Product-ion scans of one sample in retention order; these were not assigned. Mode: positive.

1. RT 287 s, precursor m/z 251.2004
55.055   11 / 57.070   44 / 67.055   67 / 69.070   14 / 71.049   32 / 79.054   26 / 81.070   96 / 83.086   12 / 85.065   15 / 91.054   26
93.070   54 / 95.086   100 / 97.065   26 / 105.070   27 / 107.086   42 / 109.101   78 / 111.080   25 / 119.085   10 / 121.101   36 / 123.080   10
123.117   11 / 125.096   11 / 131.085   11 / 133.101   31 / 135.080   33 / 135.117   40 / 147.117   31 / 149.132   12 / 159.117   33 / 173.132   11
177.128   15 / 205.160   10 / 215.179   28 / 232.207   13 / 233.190   27 / 251.199   78

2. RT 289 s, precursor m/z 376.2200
56.966   5 / 311.116   6 / 317.179   71 / 332.141   7 / 335.189   100 / 336.192   7 / 353.199   9 / 353.847   6 / 358.206   43

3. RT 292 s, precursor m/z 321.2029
57.034   5 / 60.912   5 / 68.979   4 / 76.989   5 / 83.086   6 / 84.960   12 / 93.070   5 / 120.920   5 / 137.026   6 / 177.090   7
255.127   6 / 279.156   11 / 302.246   8 / 321.203   100

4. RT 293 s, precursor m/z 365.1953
126.053   2 / 227.095   5 / 240.232   2 / 245.106   2 / 253.111   6 / 262.214   1 / 265.111   11 / 271.122   1 / 283.121   43 / 284.124   2
301.132   100 / 302.136   7 / 306.137   5 / 307.271   1 / 315.147   5 / 319.143   94 / 320.145   6 / 324.148   35 / 325.153   2 / 333.159   6
337.155   1 / 342.159   25 / 343.164   1 / 356.174   1

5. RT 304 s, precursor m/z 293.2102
57.070   6 / 67.055   12 / 71.049   4 / 71.086   4 / 79.054   4 / 81.070   17 / 84.960   17 / 85.065   8 / 91.054   5 / 93.070   13
95.049   42 / 95.086   18 / 97.065   6 / 99.044   5 / 105.070   5 / 107.086   4 / 109.065   24 / 109.101   7 / 113.060   4 / 119.085   4
121.101   11 / 123.080   5 / 123.117   5 / 135.081   6 / 135.116   4 / 141.090   5 / 147.116   6 / 151.112   4 / 157.100   4 / 159.117   6
161.133   6 / 163.110   4 / 246.852   5 / 260.165   5 / 275.201   20 / 293.209   100

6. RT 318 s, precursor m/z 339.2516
71.086   3 / 81.070   4 / 84.960   3 / 102.113   3 / 112.954   3 / 116.086   3 / 130.085   6 / 339.248   100

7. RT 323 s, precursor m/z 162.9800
79.055   1 / 80.932   19 / 82.014   5 / 98.942   4 / 100.024   17 / 105.034   3 / 107.085   2 / 116.966   3 / 118.035   6 / 121.065   1
121.958   100 / 122.060   4 / 123.040   6 / 139.968   12 / 139.982   11 / 140.030   4 / 140.972   2 / 141.051   2 / 145.040   1 / 153.984   2

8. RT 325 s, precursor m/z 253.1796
55.055   15 / 57.070   42 / 67.055   45 / 69.070   34 / 71.049   27 / 71.086   25 / 81.070   82 / 83.049   8 / 83.086   21 / 85.065   22
85.101   8 / 93.070   21 / 95.086   72 / 97.065   17 / 97.101   20 / 99.044   14 / 105.070   15 / 107.085   20 / 109.102   46 / 113.096   8
119.086   24 / 121.101   20 / 123.080   16 / 123.117   14 / 133.101   23 / 135.117   17 / 137.096   8 / 147.117   9 / 161.132   8 / 193.159   9
207.175   21 / 211.169   72 / 217.195   8 / 225.186   14 / 235.169   46 / 253.182   100

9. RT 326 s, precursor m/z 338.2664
63.046   1 / 75.911   1 / 84.960   2 / 131.002   1 / 158.997   1 / 162.056   6 / 167.146   1 / 231.047   1 / 232.928   1 / 310.007   1
338.269   100

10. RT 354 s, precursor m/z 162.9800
79.055   1 / 80.932   19 / 81.070   1 / 82.014   4 / 93.070   1 / 98.942   4 / 100.024   15 / 103.947   1 / 105.034   1 / 107.086   2
116.966   2 / 118.035   4 / 121.101   2 / 121.958   100 / 122.060   3 / 122.071   1 / 122.961   2 / 123.040   6 / 139.969   13 / 139.982   6
140.030   3 / 140.972   1 / 141.051   2 / 153.984   2

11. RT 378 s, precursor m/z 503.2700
82.956   1 / 86.097   3 / 93.070   1 / 293.694   2 / 467.298   100 / 468.301   10 / 503.272   13

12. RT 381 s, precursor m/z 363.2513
55.055   7 / 55.912   5 / 57.070   7 / 67.055   7 / 77.089   7 / 83.085   8 / 98.091   6 / 100.104   7 / 135.117   7 / 210.957   7
322.273   9 / 328.230   8 / 343.934   8 / 363.252   100

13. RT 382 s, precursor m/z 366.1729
57.070   4 / 67.055   4 / 95.086   5 / 119.086   5 / 137.096   4 / 201.022   3 / 212.779   4 / 228.234   4 / 259.105   4 / 323.130   26
324.152   4 / 325.145   93 / 326.151   14 / 331.265   4 / 341.141   5 / 342.161   7 / 343.157   100 / 344.159   4 / 357.172   5 / 366.173   80

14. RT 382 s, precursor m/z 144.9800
62.930   23 / 103.956   24 / 121.966   100 / 122.019   1 / 131.962   3 / 135.982   2 / 144.982   16

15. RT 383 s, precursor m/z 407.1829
53.075   3 / 323.130   10 / 325.146   75 / 342.160   10 / 343.158   100 / 343.242   6 / 357.171   6 / 365.177   7 / 366.173   74 / 384.162   19
407.184   39

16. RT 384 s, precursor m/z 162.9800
79.054   2 / 80.932   21 / 81.070   2 / 82.014   3 / 93.070   3 / 95.086   2 / 98.942   4 / 100.024   14 / 103.947   2 / 105.034   15
107.086   6 / 113.964   1 / 116.966   1 / 118.035   5 / 121.065   1 / 121.101   4 / 121.958   100 / 122.060   4 / 122.071   1 / 122.962   1
123.040   6 / 139.969   14 / 139.982   3 / 140.030   2 / 140.972   1 / 141.051   2 / 153.984   1

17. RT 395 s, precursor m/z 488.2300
89.060   3 / 117.152   2 / 122.065   2 / 131.898   2 / 133.085   2 / 177.841   2 / 307.283   2 / 365.145   4 / 383.157   7 / 401.117   2
401.167   46 / 402.167   3 / 419.178   100 / 420.181   3 / 424.184   17 / 427.456   2 / 433.192   3 / 437.189   4 / 442.193   29 / 443.204   3
447.199   7 / 465.212   7 / 488.235   3

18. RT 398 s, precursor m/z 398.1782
55.055   1 / 57.070   5 / 67.055   1 / 70.958   2 / 72.937   4 / 81.070   3 / 83.086   1 / 85.028   1 / 90.948   1 / 91.054   3
101.096   2 / 107.085   1 / 113.963   1 / 119.086   100 / 120.089   15 / 128.963   1 / 135.081   3 / 151.020   1 / 159.117   1 / 199.074   5
201.035   1 / 213.038   2 / 227.052   1 / 239.053   1 / 293.179   1 / 309.129   1 / 311.190   4 / 329.199   1 / 355.136   3 / 356.152   4
357.152   32 / 358.153   2 / 379.315   15 / 380.317   8 / 398.179   5

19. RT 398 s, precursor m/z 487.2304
89.060   13 / 141.982   6 / 142.939   9 / 397.026   8 / 401.167   59 / 419.178   37 / 424.184   15 / 442.192   11 / 487.232   100

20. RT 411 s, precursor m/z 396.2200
57.070   2 / 72.938   2 / 81.070   2 / 91.911   3 / 109.101   2 / 119.085   2 / 198.085   2 / 266.092   2 / 335.166   40 / 336.186   22
337.182   100 / 338.185   12 / 353.178   7 / 354.198   5 / 355.193   49 / 356.201   3 / 369.209   9 / 376.192   7 / 377.211   4 / 378.209   58
379.211   3 / 379.315   7

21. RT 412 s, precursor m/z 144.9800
62.929   21 / 103.956   24 / 121.966   100 / 122.970   1 / 131.962   3 / 135.982   2 / 144.982   16

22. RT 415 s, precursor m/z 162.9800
79.054   2 / 80.931   17 / 81.070   2 / 82.014   4 / 93.070   3 / 95.085   2 / 98.942   4 / 100.024   12 / 103.947   2 / 105.033   4
107.085   3 / 113.964   2 / 118.035   3 / 121.101   3 / 121.958   100 / 122.060   4 / 122.071   2 / 122.961   1 / 123.040   5 / 123.079   1
139.968   13 / 139.982   3 / 140.030   1 / 140.972   2 / 141.051   1 / 153.984   1

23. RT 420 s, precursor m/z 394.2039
57.070   2 / 72.937   3 / 74.083   2 / 95.085   3 / 138.844   2 / 179.104   2 / 194.788   2 / 196.834   2 / 227.934   2 / 336.183   8
351.161   19 / 352.180   12 / 353.177   95 / 354.184   4 / 369.174   4 / 370.190   12 / 371.188   100 / 372.191   9 / 377.211   3 / 385.205   4
392.186   3 / 394.204   75

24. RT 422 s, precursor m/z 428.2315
56.965   2 / 69.034   1 / 85.029   2 / 95.086   1 / 109.101   1 / 112.991   4 / 131.001   4 / 149.013   3 / 172.028   1 / 177.007   2
267.162   14 / 285.173   100 / 286.177   6 / 299.189   4 / 303.184   53 / 304.188   3 / 308.189   27 / 309.193   3 / 311.189   1 / 317.199   3
326.200   14 / 341.200   22 / 342.204   2 / 349.216   5 / 359.211   3 / 369.196   1 / 382.226   7 / 383.230   1 / 387.206   35 / 388.209   3
405.216   1 / 428.235   7

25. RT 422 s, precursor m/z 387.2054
56.965   2 / 57.070   2 / 69.070   5 / 71.086   2 / 81.070   2 / 95.085   2 / 97.101   2 / 112.991   3 / 125.019   1 / 131.001   1
149.012   5 / 177.008   2 / 267.163   16 / 268.166   2 / 285.173   100 / 286.178   5 / 299.189   5 / 303.150   2 / 303.184   58 / 304.189   2
308.189   24 / 309.193   2 / 317.200   2 / 325.180   2 / 326.203   12 / 335.217   2 / 341.200   15 / 345.145   12 / 345.235   1 / 346.142   42
347.143   2 / 348.288   2 / 349.217   3 / 365.228   2 / 382.228   6 / 387.209   10

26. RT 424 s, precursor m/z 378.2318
55.935   1 / 57.070   2 / 65.881   1 / 71.086   2 / 80.948   2 / 84.960   8 / 89.060   3 / 95.086   2 / 96.028   1 / 139.125   1
139.888   1 / 249.183   6 / 257.127   2 / 283.279   2 / 292.194   7 / 308.189   4 / 309.213   2 / 310.205   40 / 333.223   7 / 335.167   2
337.205   54 / 337.242   2 / 338.200   49 / 355.216   100 / 356.219   11 / 369.233   3 / 373.226   16 / 378.232   45

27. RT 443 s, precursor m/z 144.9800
62.929   23 / 103.956   26 / 121.966   100 / 122.970   1 / 131.962   3 / 135.982   2 / 144.982   16

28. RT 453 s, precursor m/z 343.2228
54.013   1 / 71.087   1 / 84.960   3 / 86.097   2 / 101.101   1 / 159.066   3 / 175.006   2 / 238.874   3 / 252.886   2 / 256.883   3
297.894   2 / 343.224   100

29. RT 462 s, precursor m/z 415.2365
69.070   1 / 89.060   2 / 119.086   5 / 295.195   5 / 313.205   26 / 314.208   1 / 331.215   9 / 336.221   7 / 354.234   2 / 369.230   3
374.301   1 / 376.319   100 / 377.246   2 / 377.322   45 / 378.324   10 / 379.329   1 / 415.237   2

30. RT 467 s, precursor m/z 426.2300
55.935   4 / 71.086   4 / 72.937   6 / 81.070   5 / 95.086   4 / 113.964   4 / 145.977   4 / 146.974   43 / 164.985   7 / 169.990   18
184.990   4 / 307.135   13 / 309.151   26 / 310.172   6 / 311.167   23 / 327.161   11 / 328.181   18 / 329.178   100 / 330.181   8 / 337.182   3
343.193   7 / 346.190   6 / 347.189   31 / 348.191   3 / 350.177   8 / 351.197   8 / 352.194   42 / 353.196   5 / 370.204   10 / 384.165   11
384.214   4 / 385.160   5 / 385.208   13 / 386.163   4 / 393.221   10 / 426.234   6

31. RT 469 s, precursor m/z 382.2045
57.070   4 / 62.954   3 / 72.937   14 / 81.070   4 / 89.964   5 / 90.948   5 / 95.085   5 / 97.102   3 / 113.016   4 / 113.964   12
128.963   11 / 129.048   32 / 131.027   7 / 136.000   3 / 145.043   52 / 146.974   3 / 174.990   3 / 198.091   18 / 206.046   4 / 210.091   5
212.831   4 / 218.868   3 / 224.108   4 / 229.055   3 / 317.163   3 / 336.894   12 / 352.192   20 / 353.214   7 / 354.209   100 / 355.212   6
363.319   12 / 364.264   41 / 365.299   4 / 382.202   16

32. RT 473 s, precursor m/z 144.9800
62.929   23 / 103.956   27 / 121.966   100 / 131.962   3 / 135.982   2 / 144.982   17

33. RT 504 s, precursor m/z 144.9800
62.929   24 / 80.939   1 / 103.956   28 / 121.966   100 / 122.970   1 / 131.962   3 / 135.982   2 / 144.982   16

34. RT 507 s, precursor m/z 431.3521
57.070   22 / 67.055   19 / 69.070   21 / 71.086   20 / 79.055   6 / 81.070   20 / 83.086   22 / 85.101   9 / 93.070   8 / 95.085   30
97.101   11 / 105.070   18 / 107.086   17 / 109.101   20 / 119.086   18 / 121.064   6 / 121.101   9 / 131.086   9 / 135.116   6 / 137.132   7
145.101   10 / 161.132   6 / 175.148   20 / 185.132   6 / 187.147   8 / 199.149   6 / 221.079   9 / 255.066   6 / 287.236   8 / 289.252   6
341.307   7 / 385.349   6 / 395.332   18 / 413.342   100 / 414.344   19 / 431.358   60

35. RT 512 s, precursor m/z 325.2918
57.071   1 / 69.070   2 / 71.086   2 / 75.026   59 / 80.948   2 / 83.086   1 / 93.037   100 / 94.036   2 / 95.086   1 / 97.101   1
107.052   9 / 116.053   48 / 233.900   3 / 243.883   2 / 261.894   2 / 284.294   10 / 284.911   2 / 325.292   36

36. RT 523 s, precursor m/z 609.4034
59.050   12 / 63.001   5 / 80.948   6 / 82.945   5 / 95.086   5 / 109.101   6 / 189.913   5 / 609.412   100

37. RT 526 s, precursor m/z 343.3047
57.070   2 / 69.070   2 / 71.086   1 / 75.026   56 / 80.948   1 / 83.086   2 / 93.037   100 / 94.036   2 / 97.101   2 / 107.052   6
111.048   1 / 116.053   47 / 117.056   1 / 154.860   1 / 158.019   1 / 220.109   1 / 283.263   8 / 284.267   2 / 297.890   2 / 307.283   2
325.293   2 / 343.303   2

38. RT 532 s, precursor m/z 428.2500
61.912   1 / 62.929   2 / 83.086   1 / 95.086   2 / 97.101   1 / 103.955   11 / 121.966   90 / 135.982   2 / 144.982   100 / 145.985   1
146.003   1 / 158.017   1 / 162.969   16 / 162.982   4 / 165.091   2 / 176.997   2 / 180.993   2 / 191.013   3 / 194.958   5 / 204.008   4
205.029   11 / 219.045   9 / 233.059   7 / 246.052   1 / 247.075   5 / 261.092   4 / 275.107   1 / 287.179   8 / 288.184   2 / 328.205   4
361.984   1

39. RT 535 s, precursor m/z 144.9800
62.929   25 / 103.956   28 / 121.966   100 / 131.962   3 / 135.982   2 / 144.982   17

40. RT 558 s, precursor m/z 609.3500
59.050   32 / 89.060   8 / 101.060   9 / 106.065   8 / 111.044   10 / 182.181   9 / 459.449   8 / 554.065   8 / 556.089   9 / 609.341   100

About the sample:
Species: Mus musculus
MS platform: Q Exactive
Preparation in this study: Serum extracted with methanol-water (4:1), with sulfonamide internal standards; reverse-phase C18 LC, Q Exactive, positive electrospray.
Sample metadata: extract: methanol-water (4:1); treatment: sleep deprivation; method: C18 reverse phase, positive mode, Q Exactive; material: serum; strain: C57BL/6N
Study: ONR Primary - plasma
